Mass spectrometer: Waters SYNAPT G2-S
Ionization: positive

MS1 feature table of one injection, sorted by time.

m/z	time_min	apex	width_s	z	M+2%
825.7621	20.92	2.4e2	20	-	-
786.5924	20.98	6.4e2	40	-	-
708.1349	20.98	5.4e2	37	-	-
468.3886	20.98	5.1e2	85	-	-
473.3199	20.98	4.2e2	40	-	-
631.1145	20.98	3.4e2	33	-	-
238.1799	20.98	3.2e2	80	-	-
324.9855	20.98	2.9e2	28	-	-
297.0449	21.04	4.7e2	68	-	-
381.1117	21.04	4.1e2	44	-	-
323.1965	21.04	3.2e2	24	-	-
761.3913	21.04	3.0e2	45	-	-
836.7539	21.04	2.9e2	28	-	-
836.2453	21.12	1.2e3	48	1	-
538.1596	21.12	1.0e3	121	-	-
629.3114	21.12	4.4e2	43	-	-
823.7483	21.12	4.2e2	77	-	-
119.0887	21.12	3.8e2	20	-	-
567.3264	21.12	2.8e2	45	-	-
135.1178	21.12	2.7e2	32	-	-
794.7137	21.12	2.3e2	28	-	-
782.1522	21.18	7.3e2	28	-	-
335.1238	21.18	5.3e2	121	-	-
483.2191	21.18	4.2e2	130	-	-
388.2535	21.18	4.2e2	80	-	-
752.2450	21.18	3.7e2	28	-	-
796.7393	21.18	3.7e2	41	-	-
135.0802	21.18	2.9e2	33	-	-
286.3079	21.26	5.7e2	97	-	-
708.1186	21.26	4.9e2	25	-	-
570.5937	21.26	4.3e2	105	-	-
552.6329	21.26	4.0e2	170	-	-
817.6559	21.26	3.8e2	35	-	-
805.4167	21.26	3.4e2	100	-	-
329.1906	21.26	2.6e2	25	-	-
389.1944	21.26	2.6e2	37	-	-
751.5602	21.26	2.5e2	28	-	-
270.3151	21.26	2.4e2	40	-	-
287.1255	21.26	2.3e2	33	-	-
250.1914	21.31	5.1e2	85	-	-
